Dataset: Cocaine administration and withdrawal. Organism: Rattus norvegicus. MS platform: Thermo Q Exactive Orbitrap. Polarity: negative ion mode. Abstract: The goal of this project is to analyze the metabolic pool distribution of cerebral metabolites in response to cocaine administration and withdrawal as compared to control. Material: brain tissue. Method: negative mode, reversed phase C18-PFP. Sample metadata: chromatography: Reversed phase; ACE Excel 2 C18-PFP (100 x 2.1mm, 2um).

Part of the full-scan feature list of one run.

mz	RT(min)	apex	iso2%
852.2	2.42	1.4e4	-
458.1	2.42	1.1e4	-
669.2	2.42	9.6e3	-
728.8	2.42	8.9e3	-
814.4	2.43	7.9e3	-
794.1	2.43	6.5e3	-
370.2	2.43	1.7e4	-
463.2	2.43	9.8e3	-
801.6	2.43	8.7e3	-
260.2	2.44	2.7e4	-
583.1	2.44	7.0e3	-
328.2	2.44	6.0e3	-
373.1	2.45	1.1e4	-
314.2	2.45	1.0e4	-
327.1	2.45	9.5e3	-
170.1	2.45	8.8e3	-
920.3	2.45	7.1e3	-
192.0	2.46	2.3e4	-
580.2	2.46	2.0e4	-
879.7	2.46	1.9e4	-
288.1	2.46	1.4e4	-
165.0	2.46	1.0e4	-
486.1	2.46	8.1e3	-
456.2	2.46	8.0e3	-
279.2	2.46	7.8e3	-
253.1	2.46	6.7e3	-
485.2	2.46	6.3e3	-
249.2	2.46	5.6e3	-
493.1	2.46	1.4e4	-
523.1	2.46	1.1e4	-
549.2	2.46	8.6e3	-
507.2	2.46	6.8e3	-
275.1	2.47	1.4e4	-
468.1	2.47	8.3e3	-
914.5	2.47	6.4e3	-
457.2	2.47	5.7e3	-
446.2	2.48	1.6e4	-
222.1	2.48	1.5e4	-
919.8	2.48	6.5e3	-
578.3	2.48	6.3e3	-
227.1	2.49	1.2e4	-
297.1	2.49	1.1e4	-
351.1	2.50	1.1e4	-
410.1	2.50	9.2e3	-
657.3	2.50	8.0e3	-
658.1	2.50	6.0e3	-
203.1	2.50	9.5e3	-
417.3	2.50	7.7e3	-
273.1	2.50	6.8e3	-
380.2	2.51	1.5e4	17
912.6	2.51	9.9e3	-
280.1	2.51	7.5e3	-
279.2	2.51	7.5e3	-
913.4	2.52	1.0e4	-
884.9	2.52	7.5e3	-
912.3	2.52	7.3e3	-
822.5	2.53	2.4e4	-
245.1	2.53	1.9e4	-
824.0	2.53	9.1e3	-
954.8	2.53	8.6e3	-
450.2	2.53	6.2e3	-
975.3	2.54	8.2e3	-
834.3	2.54	6.2e3	-
370.3	2.54	5.9e3	-
126.1	2.55	1.5e4	-
549.3	2.55	1.2e4	-
661.5	2.55	8.3e3	-
221.1	2.56	1.5e4	-
578.2	2.56	8.1e3	-
915.4	2.57	1.3e4	-
989.9	2.57	1.1e4	-
145.0	2.57	1.0e4	-
214.1	2.57	7.2e3	-
389.1	2.58	1.5e4	-
427.4	2.58	7.6e3	-
576.2	2.58	2.7e4	-
618.9	2.58	7.7e3	-
331.2	2.58	6.8e3	-
215.1	2.59	1.5e4	-
259.0	2.59	1.1e4	-
265.1	2.59	9.9e3	-
478.2	2.59	9.4e3	-
486.2	2.59	8.2e3	-
372.2	2.59	6.3e3	-
302.2	2.60	1.1e4	-
657.2	2.60	7.5e3	-
226.2	2.61	9.4e3	-
206.5	2.61	6.2e3	-
453.3	2.61	5.6e3	-
436.2	2.61	2.1e4	-
829.0	2.61	2.0e4	19
851.3	2.61	1.4e4	-
577.3	2.61	1.1e4	-
454.0	2.61	7.2e3	-
512.1	2.62	7.3e3	-
873.2	2.62	6.8e3	-
286.8	2.62	6.4e3	-
572.3	2.62	6.0e3	-
271.2	2.63	2.2e4	11
858.2	2.63	1.8e4	-
828.4	2.63	8.8e3	-
500.3	2.63	7.7e3	-
194.1	2.64	3.0e4	-
751.0	2.64	2.2e4	-
803.9	2.64	1.4e4	29
755.1	2.64	1.3e4	-
275.2	2.65	2.3e4	-
754.8	2.65	1.6e4	-
411.1	2.65	1.5e4	-
755.8	2.65	1.4e4	-
288.1	2.65	7.7e3	-
123.0	2.65	8.1e3	-
765.3	2.65	5.7e3	-
886.9	2.66	2.1e4	-
338.3	2.66	6.9e3	-
413.3	2.66	6.7e3	-
878.6	2.66	6.7e3	-
281.3	2.67	3.4e4	-
886.4	2.67	1.7e4	-
610.2	2.67	6.9e3	-
878.3	2.67	6.8e3	-
842.5	2.67	6.5e3	-
819.4	2.68	8.7e3	-
387.2	2.68	6.7e3	-
342.2	2.68	6.2e3	-
502.2	2.68	6.1e3	-
241.2	2.69	7.6e3	-
933.3	2.69	6.0e3	-
916.6	2.71	1.1e4	-
271.2	2.71	1.0e4	-
562.2	2.71	8.5e3	-
951.1	2.71	6.6e3	-
965.1	2.71	6.6e3	-
222.9	2.72	1.1e4	-
373.2	2.72	7.0e3	-
927.8	2.72	6.2e3	-
471.3	2.72	9.9e3	-
571.4	2.72	8.4e3	-
869.1	2.72	6.9e3	-
468.1	2.72	6.5e3	-
997.0	2.73	7.4e3	-
522.2	2.73	7.4e3	-
570.5	2.73	6.3e3	-
848.0	2.73	5.8e3	-
837.2	2.74	2.3e4	-
206.8	2.74	1.4e4	-
814.1	2.74	1.3e4	-
839.2	2.74	1.1e4	-
355.1	2.74	1.0e4	-
860.4	2.74	8.3e3	-
800.2	2.74	7.7e3	-
828.0	2.74	6.6e3	-
853.2	2.74	5.8e3	-
436.2	2.75	2.2e4	-
601.9	2.75	1.8e4	-
588.0	2.75	1.5e4	-
851.2	2.75	1.3e4	-
345.1	2.75	9.1e3	-
286.2	2.75	7.6e3	-
512.1	2.75	6.0e3	-
335.2	2.76	5.7e3	-
242.2	2.76	2.5e4	-
467.2	2.76	1.0e4	-
922.9	2.76	8.3e3	-
922.0	2.76	8.2e3	-
712.2	2.76	5.8e3	-
823.2	2.77	3.5e4	-
380.2	2.77	2.0e4	12
825.2	2.77	1.7e4	-
378.2	2.77	1.4e4	-
498.0	2.77	1.3e4	-
520.1	2.77	1.1e4	-
845.2	2.77	1.1e4	-
229.1	2.77	8.2e3	-
780.3	2.77	7.7e3	-
840.3	2.77	6.2e3	-
230.2	2.78	1.6e4	-
847.3	2.78	9.8e3	-
780.8	2.78	8.8e3	-
372.3	2.78	6.0e3	-
203.1	2.78	5.7e3	-
279.2	2.79	8.3e3	-
911.4	2.80	9.3e3	-
389.2	2.80	6.4e3	-
370.2	2.80	1.2e4	-
305.1	2.80	1.1e4	-
377.2	2.80	6.9e3	-
931.4	2.81	6.3e3	-
862.2	2.81	5.8e3	-
410.3	2.82	2.4e4	-
413.4	2.82	8.7e3	-
996.7	2.83	8.0e3	-
265.2	2.83	6.9e3	-
263.1	2.84	2.4e4	-
492.4	2.84	1.5e4	-
379.2	2.84	1.2e4	-
973.3	2.84	6.4e3	-
750.2	2.84	1.5e4	-
359.2	2.84	9.9e3	-
229.1	2.84	9.1e3	-
574.2	2.85	1.3e4	-
515.4	2.85	1.2e4	-
522.1	2.85	9.1e3	-
337.1	2.87	1.5e4	-
543.3	2.87	6.6e3	-
724.6	2.87	5.7e3	-
206.1	2.88	4.1e4	-
465.1	2.88	2.0e4	-
340.2	2.88	8.7e3	-
699.1	2.88	2.2e4	13
721.0	2.88	5.8e3	-
336.0	2.89	3.5e4	-
859.2	2.89	1.3e4	-
388.1	2.89	7.4e3	-
441.2	2.90	1.6e4	-
495.0	2.90	1.3e4	-
542.1	2.90	7.9e3	-
439.1	2.90	7.8e3	-
940.8	2.90	7.5e3	-
587.0	2.90	7.5e3	-
915.3	2.90	7.4e3	-
881.1	2.90	7.1e3	-
899.8	2.90	7.0e3	-
858.3	2.90	6.9e3	-
752.9	2.90	6.6e3	-
279.3	2.90	6.1e3	-
982.1	2.90	6.0e3	-
856.2	2.90	5.9e3	-
448.2	2.90	5.7e3	-
718.2	2.90	5.7e3	-
841.0	2.90	3.7e4	-
328.2	2.90	3.0e4	-
839.0	2.90	2.8e4	-
894.2	2.90	2.6e4	15
642.0	2.90	1.9e4	-
330.2	2.90	1.5e4	-
734.8	2.90	1.2e4	-
509.3	2.90	1.2e4	-
437.1	2.90	1.1e4	-
318.1	2.90	1.0e4	-
692.1	2.90	8.9e3	-
586.1	2.90	8.8e3	-
908.0	2.90	8.3e3	-
497.2	2.90	7.9e3	-
430.2	2.90	7.7e3	-
662.1	2.90	7.6e3	-
914.0	2.90	7.6e3	-
882.4	2.90	6.8e3	-
355.2	2.90	6.8e3	-
727.2	2.90	6.6e3	-
666.1	2.90	6.5e3	-
506.2	2.90	6.5e3	-
786.4	2.90	6.2e3	-
435.0	2.90	6.1e3	-
989.2	2.90	5.8e3	-
457.1	2.90	5.7e3	-
935.5	2.90	5.7e3	-
622.1	2.91	4.1e4	24
181.0	2.91	3.3e4	-
639.9	2.91	2.6e4	-
660.1	2.91	1.3e4	-
518.2	2.91	1.3e4	-
183.1	2.91	1.2e4	-
638.1	2.91	1.2e4	-
429.3	2.91	1.2e4	-
909.4	2.91	1.2e4	-
863.1	2.91	1.2e4	-
354.2	2.91	1.1e4	-
298.1	2.91	1.0e4	-
479.2	2.91	1.0e4	-
554.0	2.91	9.0e3	-
729.4	2.91	8.9e3	-
438.1	2.91	8.9e3	-
874.7	2.91	8.6e3	-
456.2	2.91	8.3e3	-
317.2	2.91	8.1e3	-
540.2	2.91	8.1e3	-
921.2	2.91	8.0e3	-
857.4	2.91	7.8e3	-
427.3	2.91	7.7e3	-
833.0	2.91	7.7e3	-
594.2	2.91	7.4e3	-
962.9	2.91	7.4e3	-
243.2	2.91	7.2e3	-
814.6	2.91	7.2e3	-
666.9	2.91	6.6e3	-
236.1	2.91	6.5e3	-
575.1	2.91	6.4e3	-
635.3	2.91	6.2e3	-
829.7	2.91	6.0e3	-
296.1	2.91	5.8e3	-
985.0	2.91	5.7e3	-
716.3	2.91	5.7e3	-
843.0	2.92	2.6e4	23
428.3	2.92	2.1e4	-
258.3	2.92	1.6e4	-
717.1	2.92	1.0e4	-
344.3	2.92	9.7e3	-
282.1	2.92	9.3e3	-
846.4	2.92	8.6e3	-
486.2	2.92	8.5e3	-
664.1	2.92	8.0e3	-
550.3	2.92	7.8e3	-
350.2	2.92	7.6e3	-
561.1	2.92	7.5e3	-
933.7	2.92	7.2e3	-
847.7	2.92	7.1e3	-
705.4	2.92	6.4e3	-
469.2	2.92	6.0e3	-
946.5	2.92	5.9e3	-
481.3	2.92	5.7e3	-
269.2	2.92	5.6e3	-
474.3	2.92	2.9e4	-
958.9	2.92	1.6e4	-
536.2	2.92	1.4e4	-
395.3	2.92	1.2e4	-
808.5	2.92	1.1e4	-
923.1	2.92	1.0e4	-
519.2	2.92	9.4e3	-
636.2	2.92	9.3e3	-
467.3	2.92	8.2e3	-
949.8	2.92	7.9e3	-
501.2	2.92	7.9e3	-
383.3	2.92	7.6e3	-
556.0	2.92	7.3e3	-
830.9	2.92	7.2e3	-
297.2	2.92	7.1e3	-
394.1	2.92	6.7e3	-
994.9	2.92	6.3e3	-
573.2	2.92	6.2e3	-
804.1	2.92	5.9e3	-
935.0	2.92	5.6e3	-
560.4	2.93	1.9e4	-
956.7	2.93	1.9e4	-
922.4	2.93	1.7e4	-
477.4	2.93	1.3e4	-
866.0	2.93	1.1e4	-
897.4	2.93	9.9e3	-
585.2	2.93	8.5e3	-
960.8	2.93	8.3e3	-
920.1	2.93	8.3e3	-
343.3	2.93	6.8e3	-
654.2	2.93	6.5e3	-
787.5	2.93	6.5e3	-
984.0	2.93	6.3e3	-
900.0	2.94	2.5e4	-
908.9	2.94	1.7e4	-
581.0	2.94	1.5e4	-
583.1	2.94	1.4e4	-
945.5	2.94	1.4e4	-
795.8	2.94	1.3e4	-
911.0	2.94	1.2e4	-
281.3	2.94	9.6e3	-
466.1	2.94	8.6e3	-
760.2	2.94	8.5e3	-
558.8	2.94	8.3e3	-
782.0	2.94	8.0e3	-
468.2	2.94	8.0e3	-
758.1	2.94	7.1e3	-
898.2	2.94	3.0e4	-
731.9	2.94	2.7e4	-
270.0	2.94	1.8e4	-
785.4	2.94	1.3e4	-
293.2	2.94	9.6e3	-
628.2	2.94	9.3e3	-
754.1	2.94	7.9e3	-
990.0	2.94	5.8e3	-
756.2	2.95	8.0e3	-
510.2	2.95	6.8e3	-
719.0	2.95	6.5e3	-
876.7	2.95	6.0e3	-
745.2	2.96	3.4e4	-
720.4	2.96	3.0e4	-
888.5	2.96	1.8e4	-
747.2	2.96	1.7e4	-
912.0	2.96	8.3e3	-
767.0	2.97	1.0e4	-
764.9	2.97	1.0e4	-
884.6	2.97	6.1e3	-
789.0	2.97	6.0e3	-
788.1	2.97	5.8e3	-
241.2	2.97	1.7e4	-
382.0	2.97	1.6e4	-
601.8	2.97	1.3e4	-
603.9	2.97	8.4e3	-
384.1	2.97	7.5e3	-
458.0	2.98	6.2e3	-
764.3	2.98	5.7e3	-
777.0	2.99	8.2e3	-
312.1	2.99	7.7e3	-
919.5	2.99	7.2e3	-
713.5	2.99	6.3e3	-
882.4	2.99	6.0e3	-
705.0	3.00	2.6e4	-
735.3	3.00	2.1e4	-
991.3	3.00	1.5e4	-
642.5	3.00	1.3e4	-
504.2	3.00	9.6e3	-
827.3	3.00	8.2e3	-
660.7	3.00	6.2e3	-
